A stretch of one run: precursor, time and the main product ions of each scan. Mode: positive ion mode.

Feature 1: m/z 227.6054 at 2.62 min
major (> 15 %): m/z 207.0535, 205.0897, 183.0767, 163.0288, 161.0651, 139.0517
minor (≤ 15 %): m/z 225.0645, 208.0967, 208.0537, 206.0898, 189.0425, 181.0369, 174.0687, 160.0574, 145.0185, 143.0018, 126.0422

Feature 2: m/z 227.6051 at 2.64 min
major (> 15 %): m/z 207.0541, 205.0896, 189.0435, 183.0778, 163.0261, 161.0646, 145.0165
minor (≤ 15 %): m/z 225.0690, 208.0574, 196.0873, 181.0367, 174.0733, 160.0608, 148.0550, 139.0508, 126.0412

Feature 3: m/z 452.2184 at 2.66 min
major (> 15 %): m/z 452.2180, 393.2086
minor (≤ 15 %): m/z 394.2129

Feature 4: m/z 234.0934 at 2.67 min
major (> 15 %): m/z 234.0929, 205.0917
minor (≤ 15 %): m/z 225.0902, 225.0638, 217.0894, 215.1390, 214.0427, 203.9334, 203.0738, 196.0815, 191.9368, 188.0492, 183.0793, 181.0627, 174.0672, 168.0542, 163.0261, 161.0677, 159.0461, 151.0264, 149.0335, 148.0571, 146.0377, 139.0440, 138.0393, 126.0944, 126.0430, 87.8769

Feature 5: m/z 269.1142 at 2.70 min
major (> 15 %): m/z 269.1148, 247.0988, 225.0858, 207.0539, 189.0419
minor (≤ 15 %): m/z 251.1340, 251.0776, 249.0936, 249.0702, 245.0676, 242.1932, 227.0355, 225.0632, 223.1297, 219.1544, 218.0737, 181.0624, 181.0363, 180.0685, 164.1102, 163.0261, 161.0579, 146.0933, 145.0177, 139.0469, 138.0942, 138.0458

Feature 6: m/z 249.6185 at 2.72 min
major (> 15 %): m/z 233.0697, 227.1036, 207.0535, 205.0900, 183.0775, 163.0279, 161.0632
minor (≤ 15 %): m/z 225.0641, 196.0844, 189.0410, 181.0355, 174.0701, 152.0589, 145.0180, 89.0604

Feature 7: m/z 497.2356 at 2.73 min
major (> 15 %): m/z 497.2366, 495.2409

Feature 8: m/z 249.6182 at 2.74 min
major (> 15 %): m/z 233.0665, 227.1033, 207.0528, 205.0909, 183.0777, 163.0256, 161.0651
minor (≤ 15 %): m/z 229.1521, 225.0654, 218.0967, 189.0416, 181.0350, 175.0758, 174.0711, 148.0544, 145.0170, 139.0511

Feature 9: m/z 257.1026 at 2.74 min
major (> 15 %): m/z 257.1035, 205.0136, 182.0589, 147.0362
minor (≤ 15 %): m/z 251.0511, 249.0526, 249.0181, 236.0858, 227.0863, 223.0232, 204.0762, 183.0775, 178.9982, 176.9821, 174.0709, 160.0420, 152.0594, 150.9697, 148.0418, 146.0357, 139.0551, 138.0347, 125.0252, 116.9885, 116.9640, 114.0924, 89.0579, 87.0455

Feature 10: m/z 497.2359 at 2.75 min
major (> 15 %): m/z 497.2378, 495.2407
minor (≤ 15 %): m/z 437.2360

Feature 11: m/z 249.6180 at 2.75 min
major (> 15 %): m/z 233.0705, 227.1030, 207.0541, 205.0901, 183.0777, 163.0272, 161.0643
minor (≤ 15 %): m/z 229.1024, 225.0689, 190.0488, 189.0416, 181.0376, 175.0356, 174.0793, 160.0572, 152.0627, 145.0155, 143.0008, 139.0501, 89.0580

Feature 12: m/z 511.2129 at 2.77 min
major (> 15 %): m/z 511.2113, 509.2203
minor (≤ 15 %): m/z 451.2216

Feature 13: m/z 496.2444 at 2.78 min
major (> 15 %): m/z 496.2427, 437.2350
minor (≤ 15 %): m/z 438.2417

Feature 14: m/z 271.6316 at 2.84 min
major (> 15 %): m/z 251.0798, 249.1178, 233.0689, 227.1034, 207.0540, 205.0908, 189.0426, 183.0768, 163.0270, 161.0641
minor (≤ 15 %): m/z 252.0845, 250.1218, 228.1050, 225.0654, 218.0955, 196.0864, 190.0469, 181.0374, 174.0701, 145.0171, 139.0521, 129.0553, 89.0600

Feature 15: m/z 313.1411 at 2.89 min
major (> 15 %): m/z 313.1412, 291.1275
minor (≤ 15 %): m/z 290.8914, 282.1306, 277.0983, 270.1627, 269.1122, 251.0851, 247.0234, 246.0723, 233.0707, 225.0912, 207.0576, 203.0726, 191.2236, 188.0665, 184.0785, 182.0651, 161.0659, 160.0632, 150.1004, 139.0506, 138.0402, 126.0717, 125.0382, 120.0778, 84.0802, 83.0488

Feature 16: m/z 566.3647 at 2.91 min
major (> 15 %): m/z 564.3588, 548.3344, 547.3321, 177.1110, 133.0853, 89.0598
minor (≤ 15 %): m/z 566.3652, 221.1372

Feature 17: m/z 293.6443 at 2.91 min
major (> 15 %): m/z 277.0942, 271.1296, 251.0801, 249.1197, 240.1099, 233.0683, 218.0998, 207.0533, 205.0912, 196.0847, 189.0409, 183.0764, 181.0381, 174.0719, 161.0677, 145.0160
minor (≤ 15 %): m/z 272.1295, 262.1280, 252.0857, 234.0750, 227.1033, 225.0651, 215.0562, 187.0268, 163.0281, 148.0578, 139.0516, 89.0591

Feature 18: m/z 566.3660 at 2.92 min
major (> 15 %): m/z 564.3582, 548.3344, 547.3317, 177.1113, 133.0853, 89.0598
minor (≤ 15 %): m/z 566.3633, 221.1379

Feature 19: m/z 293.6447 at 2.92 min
major (> 15 %): m/z 277.0938, 271.1300, 251.0767, 249.1165, 240.1122, 233.0681, 227.1056, 218.0992, 207.0533, 189.0416, 183.0752, 174.0743, 163.0276, 161.0677, 145.0169
minor (≤ 15 %): m/z 292.1201, 278.0988, 225.0625, 222.1276, 215.0625, 208.0569, 205.0833, 196.0847, 181.0356, 144.0775, 132.9678, 105.8898, 89.0598

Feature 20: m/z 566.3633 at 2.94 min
major (> 15 %): m/z 564.3592, 547.3332, 133.0856, 89.0598
minor (≤ 15 %): m/z 566.3641, 549.3364, 548.3360, 177.1109

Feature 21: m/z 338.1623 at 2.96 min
major (> 15 %): m/z 338.1624
minor (≤ 15 %): m/z 336.1952, 336.1546, 335.6541, 325.0209, 318.1165, 306.1756, 305.1430, 295.1526, 291.1694, 291.1278, 253.0705, 250.9419, 214.1039, 174.0349, 169.0690, 168.0738, 167.0200, 166.0861, 163.0292, 152.0623, 145.0995, 143.1136, 133.0847, 109.1016, 107.9927, 100.9912, 99.0802

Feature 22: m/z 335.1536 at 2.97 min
major (> 15 %): m/z 335.1537
minor (≤ 15 %): m/z 333.1267, 333.0936, 321.1246, 313.1352, 303.1370, 291.1298, 286.8140, 282.1231, 269.1107, 260.1054, 251.0804, 238.0957, 233.0676, 230.1131, 225.0697, 207.0540, 195.1167, 194.0692, 183.0771, 182.0708, 167.0649, 166.0863, 161.0649, 145.0167, 133.0843, 107.0715, 89.0590

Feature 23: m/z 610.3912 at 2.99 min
major (> 15 %): m/z 608.3849, 591.3584, 133.0854, 89.0596
minor (≤ 15 %): m/z 610.3905, 592.3615, 177.1112

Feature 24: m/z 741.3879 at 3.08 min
major (> 15 %): m/z 741.3876
minor (≤ 15 %): m/z 739.4328, 738.4312, 737.4279, 721.4137

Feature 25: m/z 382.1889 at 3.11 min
major (> 15 %): m/z 382.1898
minor (≤ 15 %): m/z 380.6833, 380.1823, 379.6785, 374.1933, 366.1610, 362.1848, 350.1985, 349.1730, 331.1741, 309.2108, 305.1573, 260.1133, 250.1430, 246.9198, 208.1040, 204.0913, 186.0860, 180.0979, 177.1127, 174.0929, 145.0202, 144.0734, 134.0863, 133.0857, 111.0438, 99.0417, 89.0593

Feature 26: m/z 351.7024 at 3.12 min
major (> 15 %): m/z 188.1029, 177.1113, 166.0895, 144.0766, 133.0850, 89.0598
minor (≤ 15 %): m/z 283.1757, 232.1325, 221.1369, 210.1156, 134.0893, 131.0685, 90.0636

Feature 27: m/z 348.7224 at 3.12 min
major (> 15 %): m/z 340.2086, 221.1376, 177.1115, 166.0906, 155.0997, 133.0852, 102.0680, 89.0595
minor (≤ 15 %): m/z 283.1732, 243.1511, 199.1251, 188.1042, 178.1175, 175.0921, 168.1091, 146.0943, 144.0782, 124.0794, 107.0699, 90.0621, 80.0549

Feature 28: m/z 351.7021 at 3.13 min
major (> 15 %): m/z 188.1028, 177.1102, 166.0890, 144.0761, 133.0848, 89.0597
minor (≤ 15 %): m/z 265.1614, 221.1369, 210.1181, 189.1018, 134.0854

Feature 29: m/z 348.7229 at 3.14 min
major (> 15 %): m/z 221.1387, 199.1226, 177.1132, 166.0894, 144.0766, 133.0857, 89.0597, 87.0453, 80.0553
minor (≤ 15 %): m/z 347.2000, 340.2044, 331.1632, 327.1993, 265.1617, 243.1536, 235.1215, 210.1169, 188.1055, 178.1158, 155.0991, 147.0690, 142.0910, 131.0711, 124.0792, 107.0716, 103.0396, 102.0684, 90.0615

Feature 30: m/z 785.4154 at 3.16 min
major (> 15 %): m/z 785.4143
minor (≤ 15 %): m/z 783.4639, 782.4558, 781.4593, 765.4419, 764.4352, 133.0842, 89.0589

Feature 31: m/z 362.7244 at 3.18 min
major (> 15 %): m/z 177.1102, 155.0985, 133.0848, 124.0800, 102.0680, 89.0597, 80.0549
minor (≤ 15 %): m/z 221.1370, 199.1231, 168.1048, 146.0938, 134.0893, 111.0725, 90.0635, 87.0440

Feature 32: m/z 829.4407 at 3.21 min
major (> 15 %): m/z 829.4411
minor (≤ 15 %): m/z 827.4838, 826.4920, 825.4881, 808.4724, 177.1132, 133.0846, 111.0425, 89.0593

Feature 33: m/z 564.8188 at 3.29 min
major (> 15 %): m/z 557.3139, 556.8123, 556.3101, 437.2382, 393.2100, 349.1845, 305.1576, 261.1295, 217.1034, 177.1116, 133.0857, 89.0597
minor (≤ 15 %): m/z 554.3386, 553.8359, 545.8197, 545.3176, 542.2814, 481.2632, 287.1467, 283.1757, 277.0977, 251.0796, 243.1244, 233.0683, 199.0951, 195.1207, 155.0697, 111.0454

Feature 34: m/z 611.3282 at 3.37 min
major (> 15 %): m/z 611.3267, 608.8225, 608.3180, 600.3355
minor (≤ 15 %): m/z 609.3256, 601.3400, 600.8375, 481.2630, 437.2364, 393.2098, 375.1999, 349.1826, 305.1556, 287.1473, 283.1744, 277.0948, 261.1298, 243.1223, 239.1485, 221.1373, 217.1031, 195.1229, 177.1117, 133.0851, 89.0597

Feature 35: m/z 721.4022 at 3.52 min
major (> 15 %): m/z 721.3934, 718.8983, 718.3871, 710.4040, 133.0856
minor (≤ 15 %): m/z 719.4104, 711.9072, 711.4116, 710.9030, 696.3761, 688.3861, 569.3091, 525.2905, 481.2629, 437.2332, 419.2304, 393.2094, 371.2274, 349.1829, 327.2008, 309.1889, 305.1542, 283.1728, 261.1330, 251.0787, 239.1494, 177.1111, 89.0597

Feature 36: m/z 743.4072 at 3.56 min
major (> 15 %): m/z 743.4059, 741.4241, 740.9205, 740.3959, 732.4135
minor (≤ 15 %): m/z 733.9200, 733.4159, 732.9165, 569.3147, 525.2879, 523.2703, 482.2594, 481.2625, 437.2365, 393.2095, 375.1973, 349.1836, 305.1550, 243.1222, 178.1146, 177.1110, 133.0858, 89.0599

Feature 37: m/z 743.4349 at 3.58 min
major (> 15 %): m/z 741.4260, 740.9256, 740.3923, 733.4156, 732.9157, 732.4149, 525.2834, 327.2019, 283.1732, 239.1482, 177.1105, 133.0855, 89.0595, 87.0450
minor (≤ 15 %): m/z 507.2792, 503.3004, 481.2601, 459.2766, 419.2257, 393.2074, 375.1992, 371.2269, 305.1566, 265.1654, 221.1389, 175.0957, 137.0594, 134.0890

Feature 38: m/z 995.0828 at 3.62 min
major (> 15 %): m/z 993.0770, 992.5668, 992.0608, 991.5475, 481.2570, 459.2740, 415.2524, 393.2044, 371.2289, 349.1820, 327.2005, 283.1770, 239.1512, 195.1280, 177.1112, 134.0879, 133.0851, 89.0595
minor (≤ 15 %): m/z 993.5768, 445.2444, 437.2345, 421.2451, 372.2523, 265.1658, 221.1400, 175.0971, 137.0602, 87.0456

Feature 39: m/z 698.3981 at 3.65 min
major (> 15 %): m/z 698.3878, 695.3777, 613.3362, 569.3128, 525.2819, 482.2667, 481.2652, 459.2724, 438.2377, 437.2366, 415.2560, 393.2120, 350.1891, 349.1817, 344.2294, 305.1544, 261.1306, 221.1357, 177.1107, 133.0857, 89.0607, 87.0458
minor (≤ 15 %): m/z 371.2294, 327.2005, 306.1704, 277.0964, 239.1456, 175.0962

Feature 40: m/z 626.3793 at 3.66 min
major (> 15 %): m/z 624.0315, 623.0325, 221.1381, 177.1131, 133.0858, 89.0598
minor (≤ 15 %): m/z 623.8760, 623.3390, 622.0341, 615.3621, 541.0169, 478.9857, 466.2305, 265.1629, 245.9368, 243.1513, 199.1241, 155.0979, 102.0671, 87.0420

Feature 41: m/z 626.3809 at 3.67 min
major (> 15 %): m/z 624.0345, 623.0320, 133.0859, 89.0604
minor (≤ 15 %): m/z 622.0249, 541.0128, 540.0036, 413.9759, 331.9558, 309.1909, 303.1662, 290.9206, 265.1677, 221.1382, 199.1244, 177.1091, 124.0799

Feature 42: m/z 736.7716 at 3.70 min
major (> 15 %): m/z 525.2922, 481.2589, 415.2533, 393.2053, 371.2250, 327.1969, 305.1569, 283.1729, 221.1363, 177.1122, 134.0888, 133.0847, 89.0590
minor (≤ 15 %): m/z 735.0750, 657.3735, 613.3333, 595.3275, 569.3097, 503.3067, 482.2654, 437.2359, 388.2516, 349.1822, 265.1649, 261.1312, 239.1561, 175.0956, 87.0419

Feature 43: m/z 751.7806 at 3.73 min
major (> 15 %): m/z 459.2816, 371.2237, 349.1853, 327.2038, 283.1748, 239.1489, 221.1376, 177.1110, 133.0854, 89.0601, 87.0412
minor (≤ 15 %): m/z 749.4438, 749.3875, 613.3458, 551.3065, 547.3325, 525.2933, 504.3100, 481.2625, 437.2362, 415.2460, 393.2141, 331.1738, 305.1562, 265.1616, 208.1335, 195.1210, 131.0762

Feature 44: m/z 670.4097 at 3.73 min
major (> 15 %): m/z 670.4041, 668.4039, 667.8860, 283.1760, 265.1619, 243.1550, 221.1441, 177.1123, 133.0841, 124.0833, 102.0681, 89.0583
minor (≤ 15 %): m/z 668.3339, 659.8840, 585.5743, 571.1943, 529.3488, 461.2548, 417.1737, 391.1896, 304.1836, 266.0029, 199.1191, 180.1031, 175.0995, 155.0979, 131.0690, 90.0660

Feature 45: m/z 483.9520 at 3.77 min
major (> 15 %): m/z 309.1879, 265.1628, 221.1372, 215.1266, 199.1230, 188.1018, 177.1132, 166.0897, 155.1016, 146.0972, 144.0775, 133.0855, 124.0799, 102.0663, 89.0601
minor (≤ 15 %): m/z 482.1275, 481.9434, 455.1780, 375.2034, 369.6775, 318.1411, 301.1695, 233.0593, 197.1172, 180.1045, 126.0961, 117.0907, 80.0552

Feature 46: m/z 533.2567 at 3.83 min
major (> 15 %): m/z 533.2574, 133.0844, 89.0594
minor (≤ 15 %): m/z 531.3468, 531.2859, 530.2681, 475.2395, 417.2537, 325.1496, 320.0829, 255.1439, 254.1247, 243.1485, 232.1323, 221.1370, 210.1163, 188.1020, 187.1503, 185.1206, 183.0839, 166.0882, 157.0877, 156.1108, 146.0933, 144.0770, 124.0807, 123.0722, 102.0685

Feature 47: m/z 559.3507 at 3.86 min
major (> 15 %): m/z 541.3285, 216.1302, 215.1282
minor (≤ 15 %): m/z 559.3491, 557.6509, 557.3055, 542.3265, 524.3144, 523.3083, 347.2052, 303.1774, 259.1530, 197.1149, 133.0879, 125.0962, 89.0602

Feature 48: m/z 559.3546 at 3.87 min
major (> 15 %): m/z 557.3063, 523.3107, 303.1775, 215.1266, 133.0855, 89.0591
minor (≤ 15 %): m/z 559.3583, 557.6467, 542.3247, 541.3228, 524.3196, 479.2888, 397.2472, 347.2127, 259.1532, 243.1507, 243.1348, 241.1371, 221.1355, 216.1301, 199.1239, 177.1127, 166.0878, 155.0942, 134.0888, 102.0676, 80.0549

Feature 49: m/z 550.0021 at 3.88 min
major (> 15 %): m/z 221.1370, 199.1262, 177.1118, 155.1005, 133.0846, 124.0797, 89.0593, 87.0451, 80.0551
minor (≤ 15 %): m/z 548.2917, 547.3602, 547.2892, 547.2197, 533.3074, 533.2412, 460.0262, 427.0439, 371.2185, 265.1554, 243.1478, 237.1365, 219.1179, 190.1222, 178.1179, 175.0944, 168.1082, 117.0866, 109.8923

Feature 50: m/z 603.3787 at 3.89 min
major (> 15 %): m/z 303.1742, 259.1541, 215.1275, 180.1003
minor (≤ 15 %): m/z 603.3786, 586.3480, 585.3516, 567.3403, 347.2038, 216.1289, 133.0854, 89.0601

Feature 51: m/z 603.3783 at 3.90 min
major (> 15 %): m/z 603.3779, 585.3501, 303.1755, 259.1536, 215.1273, 180.1021
minor (≤ 15 %): m/z 586.3493, 568.3373, 567.3386, 419.2228, 216.1295, 133.0853, 125.0954

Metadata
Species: Homo sapiens
Instrument: maXis
Study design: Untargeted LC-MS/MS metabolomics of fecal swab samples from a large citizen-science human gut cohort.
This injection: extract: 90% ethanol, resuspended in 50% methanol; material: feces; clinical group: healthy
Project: AmericanGut3K dataset
Keywords: Fecal
Repository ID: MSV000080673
